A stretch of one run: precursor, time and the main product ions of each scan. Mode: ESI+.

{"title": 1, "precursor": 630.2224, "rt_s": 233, "mz": [207.0316, 223.0636, 224.0641, 225.0613, 266.9990, 267.9990, 268.9967, 281.0507, 282.0519, 283.0494, 297.0822, 299.0802, 341.0184, 342.0176, 343.0167, 355.0700, 356.0707, 357.0682, 371.1018, 372.1028, 373.1003, 429.0903, 431.0878, 445.1202, 446.1222, 447.1186, 595.1566, 613.1673], "intensity": [48, 242, 79, 134, 124, 54, 117, 119, 57, 119, 55, 65, 88, 49, 152, 466, 306, 807, 564, 353, 999, 50, 174, 97, 75, 365, 163, 115]}

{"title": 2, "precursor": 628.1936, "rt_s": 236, "mz": [207.0325, 223.0632, 241.0734, 266.9989, 281.0506, 297.0819, 341.0177, 355.0697, 371.1011, 389.1120, 429.0884, 445.1196, 593.1570, 611.1672, 628.1923], "intensity": [43, 232, 34, 144, 159, 73, 150, 823, 999, 22, 137, 271, 82, 61, 815]}

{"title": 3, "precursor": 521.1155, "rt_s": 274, "mz": [88.1144, 128.9483, 147.0650, 207.0320, 223.0631, 265.0213, 281.0507, 297.0832, 299.0611, 313.0381, 326.9587, 326.9830, 341.0082, 354.9123, 358.9560, 372.8350, 372.9113, 400.9798, 415.0358, 438.8864, 458.8919, 460.9350, 461.2730, 477.0206, 503.1057, 504.2815, 504.3118, 521.1198], "intensity": [23, 28, 73, 288, 595, 38, 999, 197, 140, 35, 42, 28, 58, 29, 59, 35, 35, 104, 69, 22, 72, 84, 22, 34, 245, 23, 67, 796]}

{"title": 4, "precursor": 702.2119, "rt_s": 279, "mz": [147.0648, 149.0448, 207.0315, 221.0834, 223.0629, 266.9985, 281.0508, 297.0824, 315.0919, 341.0178, 355.0699, 371.1010, 415.0377, 429.0884, 445.1196, 463.1318, 503.1081, 519.1377, 651.1442, 667.1760, 685.1860, 702.2111], "intensity": [23, 23, 57, 23, 259, 161, 282, 183, 63, 419, 926, 983, 22, 773, 725, 37, 34, 70, 39, 256, 51, 999]}

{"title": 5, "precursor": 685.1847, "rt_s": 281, "mz": [73.0466, 149.0438, 207.0346, 221.0815, 223.0629, 267.0050, 281.0531, 297.0790, 315.0937, 324.9834, 341.0133, 342.0161, 355.0710, 356.0705, 371.1040, 429.0894, 430.0739, 430.0858, 430.1096, 445.1171, 463.1282, 474.9898, 518.8600, 519.1382, 624.8892, 625.3056, 667.1532, 667.1857], "intensity": [76, 43, 124, 234, 371, 239, 152, 92, 110, 100, 823, 172, 622, 234, 999, 945, 64, 280, 64, 725, 100, 77, 81, 61, 44, 155, 92, 195]}

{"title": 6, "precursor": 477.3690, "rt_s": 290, "mz": [59.0638, 250.1788, 319.2253, 442.3183, 460.2828, 477.3689], "intensity": [361, 13, 10, 7, 89, 999]}

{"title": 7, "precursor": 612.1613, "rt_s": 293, "mz": [207.0307, 223.0643, 266.9985, 281.0507, 297.0812, 299.0613, 355.0689, 371.1004, 373.0828, 595.1335, 612.1612], "intensity": [93, 198, 119, 931, 404, 112, 999, 395, 71, 209, 973]}

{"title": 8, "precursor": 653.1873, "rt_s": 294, "mz": [59.0639, 413.2475, 413.2676, 444.8717, 528.9861, 533.0370, 548.8789, 590.9764, 593.1165, 593.2276, 653.1887], "intensity": [209, 15, 61, 24, 9, 35, 35, 37, 34, 73, 999]}

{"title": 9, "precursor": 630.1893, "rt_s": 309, "mz": [207.0311, 223.0631, 266.9985, 281.0508, 297.0817, 299.0764, 341.0176, 355.0699, 371.1003, 373.0956, 429.0887, 445.1194, 630.1887], "intensity": [58, 204, 123, 170, 58, 38, 53, 612, 801, 16, 42, 65, 999]}

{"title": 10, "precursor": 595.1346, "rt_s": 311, "mz": [207.0310, 223.0635, 265.0278, 266.9953, 281.0503, 297.0806, 299.0579, 355.0701, 356.0659, 371.1071, 372.1042, 373.0814, 430.9716, 470.9106, 470.9228, 470.9381, 471.1832, 472.8682, 472.9986, 488.0656, 500.0955, 532.8970, 532.9319, 534.9647, 535.1655, 550.9178, 578.1799, 595.1389], "intensity": [136, 242, 43, 111, 999, 628, 132, 752, 103, 89, 57, 141, 89, 36, 36, 36, 36, 43, 54, 48, 81, 31, 31, 31, 77, 31, 72, 440]}

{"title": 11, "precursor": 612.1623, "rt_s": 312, "mz": [207.0312, 223.0627, 266.9981, 281.0505, 297.0818, 299.0605, 355.0696, 371.1009, 373.0799, 595.1359, 612.1619], "intensity": [111, 273, 52, 999, 664, 110, 808, 56, 87, 313, 730]}

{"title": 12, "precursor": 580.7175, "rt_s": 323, "mz": [59.0657, 88.1135, 89.1162, 132.1371, 264.1612, 372.9750, 414.8139, 414.9577, 449.3737, 456.8100, 456.9450, 464.8443, 474.8267, 474.9344, 492.8776, 502.3765, 518.8564, 520.7786, 521.0581, 536.8596, 536.8956, 545.3086, 545.4355, 563.3939, 563.4727, 563.4911, 563.5689, 580.7162], "intensity": [13, 387, 28, 8, 22, 11, 22, 15, 27, 23, 16, 16, 16, 20, 12, 12, 71, 12, 8, 21, 32, 13, 17, 17, 22, 9, 113, 999]}

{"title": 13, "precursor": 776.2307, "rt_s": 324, "mz": [147.0655, 149.0444, 207.0314, 221.0836, 223.0630, 266.9982, 281.0505, 297.0821, 341.0176, 355.0695, 371.1006, 389.1118, 415.0361, 429.0880, 445.1193, 503.1061, 519.1375, 725.1615, 741.1929, 776.2283], "intensity": [17, 14, 24, 19, 103, 81, 264, 107, 220, 547, 650, 48, 47, 342, 374, 255, 93, 17, 270, 999]}

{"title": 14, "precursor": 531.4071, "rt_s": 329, "mz": [57.0750, 86.0979, 105.0006, 111.1195, 123.0140, 132.1433, 273.1875, 345.2130, 449.3383, 531.4132], "intensity": [20, 24, 46, 14, 7, 30, 75, 177, 27, 999]}

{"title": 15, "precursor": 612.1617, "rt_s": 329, "mz": [207.0303, 221.0952, 223.0618, 266.9989, 281.0491, 297.0829, 299.0601, 355.0706, 371.1015, 373.0857, 415.0215, 474.9903, 505.0861, 595.1340, 595.1572, 612.1625], "intensity": [104, 20, 190, 72, 522, 354, 68, 739, 161, 32, 18, 19, 50, 188, 53, 999]}

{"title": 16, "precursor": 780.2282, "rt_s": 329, "mz": [281.0523, 282.0516, 283.0495, 342.0209, 343.0176, 344.0184, 355.0703, 356.0688, 357.0677, 358.0683, 359.0659, 371.1005, 372.1028, 373.0996, 374.1019, 375.0977, 431.0865, 432.0874, 433.0849, 446.1251, 447.1189, 448.1206, 449.1159, 505.1039, 506.1014, 507.1066, 745.1915, 780.2297], "intensity": [31, 23, 49, 18, 40, 20, 48, 51, 114, 43, 40, 56, 50, 149, 52, 52, 59, 40, 43, 29, 70, 37, 52, 43, 21, 44, 136, 999]}

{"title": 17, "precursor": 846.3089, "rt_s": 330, "mz": [88.0762, 88.1136, 221.0838, 281.0462, 367.1178, 371.1066, 429.0930, 515.1443, 589.1840, 607.1804, 786.1445, 811.2154, 811.2397, 811.2545, 846.3044], "intensity": [9, 267, 7, 10, 10, 24, 69, 11, 30, 6, 7, 142, 14, 66, 999]}

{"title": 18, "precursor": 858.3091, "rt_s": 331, "mz": [59.0625, 88.1096, 100.1075, 100.1163, 135.0651, 197.0752, 534.9470, 534.9645, 534.9783, 596.9865, 597.0020, 685.0332, 685.0565, 685.0835, 734.1981, 747.0635, 795.9674, 798.1550, 858.3026], "intensity": [17, 62, 19, 99, 55, 71, 22, 43, 83, 78, 41, 15, 364, 74, 46, 62, 32, 111, 999]}

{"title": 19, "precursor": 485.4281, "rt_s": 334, "mz": [59.0631, 88.1145, 101.0557, 261.0017, 301.0818, 327.2855, 384.2456, 407.2414, 425.0948, 425.3229, 450.4457, 468.2773, 468.3231, 468.3582, 468.4025, 468.4330, 485.4321], "intensity": [287, 17, 10, 6, 6, 13, 7, 7, 7, 17, 10, 10, 10, 15, 10, 21, 999]}

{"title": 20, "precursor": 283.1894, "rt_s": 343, "mz": [59.0636, 71.0901, 79.0602, 88.1137, 97.1020, 102.9687, 114.9617, 125.0996, 140.0656, 162.9875, 163.0212, 163.0282, 171.0236, 180.9931, 182.0831, 196.1413, 200.0997, 223.0723, 227.0850, 237.1666, 241.1555, 247.1668, 247.2126, 247.2404, 265.1771, 265.2180, 265.2466, 266.1298], "intensity": [67, 57, 87, 105, 70, 239, 999, 58, 157, 267, 108, 60, 310, 79, 59, 134, 83, 61, 249, 70, 144, 105, 61, 74, 248, 103, 130, 124]}

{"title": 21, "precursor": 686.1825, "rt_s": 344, "mz": [73.0477, 207.0354, 223.0624, 266.9994, 281.0503, 297.0821, 341.0158, 355.0689, 357.0742, 371.1005, 373.0730, 429.0876, 431.0891, 445.1188, 447.0874, 489.0580, 563.0744, 686.1824], "intensity": [15, 16, 52, 70, 133, 58, 71, 597, 25, 496, 27, 99, 35, 71, 19, 16, 15, 999]}

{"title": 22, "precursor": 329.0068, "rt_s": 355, "mz": [59.0644, 88.1141, 95.0866, 98.9851, 102.1295, 155.0759, 165.0475, 174.9906, 176.9902, 183.0623, 208.9672, 211.1146, 228.1271, 242.1499, 250.9991, 252.9968, 255.1274, 262.9834, 268.9341, 268.9709, 269.0139, 270.1451, 276.2016, 284.1873, 294.2142, 312.1680, 312.2222, 329.0048], "intensity": [153, 139, 33, 709, 35, 34, 31, 331, 191, 34, 32, 36, 38, 32, 185, 430, 40, 32, 38, 55, 34, 62, 95, 55, 122, 48, 159, 999]}

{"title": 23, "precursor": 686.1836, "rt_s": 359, "mz": [207.0311, 223.0626, 266.9975, 281.0500, 297.0811, 341.0164, 355.0687, 371.1000, 373.0786, 429.0868, 447.0991, 669.1539, 686.1789], "intensity": [35, 118, 131, 210, 92, 32, 999, 946, 54, 102, 20, 38, 949]}

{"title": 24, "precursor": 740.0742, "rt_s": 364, "mz": [146.9800, 516.5132, 556.5054, 557.5106, 680.4987, 681.4985, 740.0715], "intensity": [22, 20, 743, 306, 999, 649, 353]}

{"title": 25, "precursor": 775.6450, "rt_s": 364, "mz": [184.0729, 717.5887, 775.6437], "intensity": [224, 999, 160]}

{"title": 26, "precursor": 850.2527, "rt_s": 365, "mz": [147.0651, 207.0315, 221.0834, 223.0631, 266.9983, 281.0509, 297.0820, 341.0175, 355.0693, 371.1009, 389.1111, 415.0368, 429.0886, 445.1196, 463.1315, 503.1065, 519.1387, 577.1265, 593.1569, 799.1815, 815.2129, 850.2478], "intensity": [17, 22, 39, 90, 84, 217, 98, 216, 754, 721, 29, 44, 386, 482, 29, 145, 96, 77, 25, 21, 379, 999]}

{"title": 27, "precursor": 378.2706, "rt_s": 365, "mz": [83.0844, 118.9206, 136.9270, 136.9365, 151.1476, 162.9480, 180.9587, 184.0805, 222.0253, 240.0432, 246.1480, 256.9670, 257.9654, 264.2645, 279.0907, 295.2199, 343.1044, 343.2273, 343.3039, 361.2920, 369.2705, 369.7676, 378.2750], "intensity": [7, 34, 6, 6, 6, 140, 21, 14, 69, 32, 16, 17, 52, 115, 30, 9, 10, 10, 19, 20, 273, 37, 999]}

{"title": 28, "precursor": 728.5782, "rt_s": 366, "mz": [184.0737, 534.5195, 556.5075, 680.5005, 717.5934, 718.6058, 728.5784], "intensity": [304, 23, 177, 353, 999, 31, 216]}

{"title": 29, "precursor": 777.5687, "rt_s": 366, "mz": [184.0730, 185.0768, 718.5940, 719.5991, 739.5750, 747.5569, 777.5687], "intensity": [166, 47, 123, 999, 49, 25, 90]}

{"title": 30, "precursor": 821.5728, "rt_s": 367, "mz": [556.5091, 680.5014, 739.5743, 821.5754], "intensity": [106, 263, 970, 999]}

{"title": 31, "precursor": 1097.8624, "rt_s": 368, "mz": [556.5054, 680.5010, 739.5729, 1097.8655], "intensity": [47, 147, 999, 713]}

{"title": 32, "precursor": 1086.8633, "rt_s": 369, "mz": [184.0729, 556.5040, 680.4974, 717.5907, 739.5721, 740.5809, 1086.8693], "intensity": [109, 38, 100, 999, 621, 56, 623]}

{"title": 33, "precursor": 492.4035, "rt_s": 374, "mz": [88.1124, 101.1103, 102.1288, 149.0216, 251.0444, 307.1090, 325.2132, 363.1722, 391.2814, 419.2421, 475.2935, 475.3936, 492.4034], "intensity": [24, 31, 999, 42, 75, 127, 40, 300, 30, 211, 358, 28, 634]}

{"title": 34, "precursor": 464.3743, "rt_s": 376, "mz": [74.0976, 88.1124, 149.0264, 165.0346, 171.1360, 341.0164, 343.0143, 343.0244, 417.3167, 429.0655, 447.1226, 447.3373], "intensity": [999, 39, 56, 27, 46, 39, 78, 52, 143, 29, 301, 133]}

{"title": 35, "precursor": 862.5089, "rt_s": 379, "mz": [445.2018, 532.2337, 715.4559, 802.4903, 862.5137], "intensity": [100, 247, 558, 999, 124]}

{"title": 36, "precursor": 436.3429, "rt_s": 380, "mz": [71.0876, 71.0933, 88.1151, 113.1316, 127.1506, 149.0237, 167.0323, 250.1236, 261.1456, 275.1652, 279.1606, 293.1761, 335.1948, 349.2226, 376.0182, 383.3217, 383.3570, 391.2837, 401.2248, 401.2767, 401.3488, 419.2787, 419.3105, 419.3549, 419.3789, 436.3451], "intensity": [27, 12, 16, 11, 12, 427, 67, 10, 27, 46, 94, 27, 12, 12, 9, 9, 12, 421, 25, 25, 16, 17, 69, 10, 10, 999]}

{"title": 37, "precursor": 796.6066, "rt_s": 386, "mz": [198.9748, 327.2890, 579.5356, 580.5386, 701.2535, 796.6028], "intensity": [73, 30, 909, 25, 28, 999]}

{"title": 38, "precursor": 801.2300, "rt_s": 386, "mz": [59.0639, 801.2230], "intensity": [104, 999]}

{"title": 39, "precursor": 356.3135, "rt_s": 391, "mz": [59.0639, 74.0997, 88.1136, 102.0972, 102.1295, 121.0630, 161.0998, 165.0908, 177.0891, 227.1279, 233.1600, 249.1886, 253.1434, 273.0855, 297.1472, 303.2073, 321.1695, 321.2819, 321.3177, 339.1617, 339.1734, 339.2058, 339.2344, 339.2550, 339.2852, 339.3009, 339.3237, 356.3128], "intensity": [74, 52, 999, 44, 143, 80, 48, 62, 95, 340, 108, 131, 75, 65, 52, 55, 68, 58, 40, 72, 37, 223, 60, 74, 41, 153, 128, 825]}

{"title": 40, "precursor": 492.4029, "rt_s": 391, "mz": [88.1131, 101.1098, 102.1289, 149.0244, 251.0444, 307.1112, 363.1724, 419.2330, 475.1992, 475.2969, 475.3815, 492.4044], "intensity": [24, 48, 999, 43, 62, 101, 317, 168, 22, 457, 32, 658]}

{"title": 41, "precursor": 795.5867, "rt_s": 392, "mz": [579.5350, 700.2738, 778.5602, 795.5815], "intensity": [999, 35, 170, 139]}

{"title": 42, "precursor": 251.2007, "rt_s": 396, "mz": [59.0525, 59.0652, 69.0128, 88.1119, 93.0330, 121.0266, 125.0859, 131.9696, 133.1364, 135.0814, 137.0777, 149.0235, 149.0586, 149.0914, 167.1427, 175.1309, 177.0534, 191.0810, 195.1006, 205.0899, 205.1195, 209.1181, 209.1864, 215.1832, 216.1296, 233.1100, 234.0897, 251.2042], "intensity": [101, 30, 33, 74, 63, 309, 44, 30, 30, 31, 46, 999, 200, 32, 68, 35, 206, 109, 37, 150, 56, 38, 57, 77, 77, 120, 40, 731]}

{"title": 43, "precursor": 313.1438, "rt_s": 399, "mz": [57.0751, 59.0639, 65.0414, 84.0831, 91.0559, 121.0284, 124.0853, 149.0222, 170.1154, 182.1622, 205.0857, 212.1240, 212.1367, 239.0777, 253.1435, 254.1157, 277.2138, 278.2223, 295.2361, 296.1887, 296.2154, 296.2334, 313.1438], "intensity": [28, 84, 21, 64, 812, 83, 35, 999, 61, 21, 425, 27, 23, 48, 33, 25, 26, 95, 45, 72, 52, 187, 467]}

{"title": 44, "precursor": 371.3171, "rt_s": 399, "mz": [59.0634, 59.0750, 59.0801, 73.0473, 88.1129, 101.0588, 111.0431, 111.0480, 129.0550, 147.0699, 241.1785, 259.1839, 266.9996, 354.1993, 354.3295, 371.3151], "intensity": [599, 83, 139, 93, 305, 36, 76, 190, 780, 88, 84, 233, 472, 68, 68, 999]}

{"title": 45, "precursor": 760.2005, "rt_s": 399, "mz": [207.0315, 223.0629, 266.9988, 281.0505, 297.0830, 341.0167, 355.0695, 371.1007, 373.0823, 429.0884, 445.1195, 447.0984, 760.1977], "intensity": [18, 69, 67, 91, 34, 132, 482, 559, 15, 185, 205, 14, 999]}

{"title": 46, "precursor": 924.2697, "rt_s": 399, "mz": [147.0655, 207.0325, 221.0840, 223.0636, 266.9991, 281.0514, 295.1047, 297.0826, 341.0182, 355.0696, 371.1006, 415.0368, 429.0881, 445.1195, 463.1302, 503.1073, 519.1382, 577.1253, 593.1539, 651.1445, 667.1725, 873.2045, 889.2297, 924.2639], "intensity": [13, 19, 36, 58, 63, 155, 13, 63, 184, 507, 628, 32, 539, 431, 15, 102, 98, 28, 24, 41, 17, 22, 368, 999]}

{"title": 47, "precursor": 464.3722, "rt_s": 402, "mz": [74.0992, 88.1163, 147.0619, 149.0208, 165.0404, 171.1249, 171.1410, 223.0600, 343.0124, 417.3226, 429.0785, 431.0869, 447.1023, 447.1236, 447.3515, 464.3726], "intensity": [602, 26, 17, 20, 27, 12, 25, 63, 52, 106, 58, 44, 50, 30, 30, 999]}

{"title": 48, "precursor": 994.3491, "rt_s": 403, "mz": [88.1140, 237.0974, 281.0609, 341.0262, 355.0551, 355.0791, 371.1025, 445.1130, 663.1993, 737.2113, 821.0941, 934.3917, 959.2370, 959.2614, 959.2845], "intensity": [998, 89, 161, 142, 109, 398, 333, 365, 371, 104, 165, 528, 115, 999, 935]}

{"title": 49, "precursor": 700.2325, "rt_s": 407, "mz": [73.0493, 120.9647, 147.0665, 207.0308, 223.0639, 266.9977, 281.0512, 297.0845, 341.0178, 355.0685, 371.1012, 415.0332, 427.3073, 429.0877, 429.2145, 445.1194, 455.3199, 519.1411, 537.4965, 551.5020, 580.5368, 602.5172, 683.2266, 700.2322], "intensity": [11, 10, 14, 22, 55, 53, 118, 52, 132, 417, 415, 14, 26, 167, 21, 237, 11, 49, 23, 35, 373, 508, 14, 999]}

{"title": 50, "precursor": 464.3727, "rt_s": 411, "mz": [74.0981, 88.1131, 149.0209, 149.0261, 165.0409, 171.1331, 341.0201, 342.0074, 343.0142, 404.2031, 417.3297, 431.0630, 431.0920, 447.1153, 447.3321, 447.3576, 464.3765], "intensity": [685, 43, 16, 24, 18, 20, 43, 22, 24, 16, 16, 28, 62, 127, 17, 21, 999]}

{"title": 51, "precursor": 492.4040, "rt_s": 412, "mz": [88.1138, 100.1148, 101.1081, 102.1288, 149.0237, 251.0508, 269.1518, 307.1154, 363.1734, 391.2892, 419.2420, 475.2961, 492.4028], "intensity": [35, 21, 34, 999, 42, 29, 30, 51, 282, 33, 144, 419, 859]}

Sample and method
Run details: material: standard lipid mix; run type: standard
Title: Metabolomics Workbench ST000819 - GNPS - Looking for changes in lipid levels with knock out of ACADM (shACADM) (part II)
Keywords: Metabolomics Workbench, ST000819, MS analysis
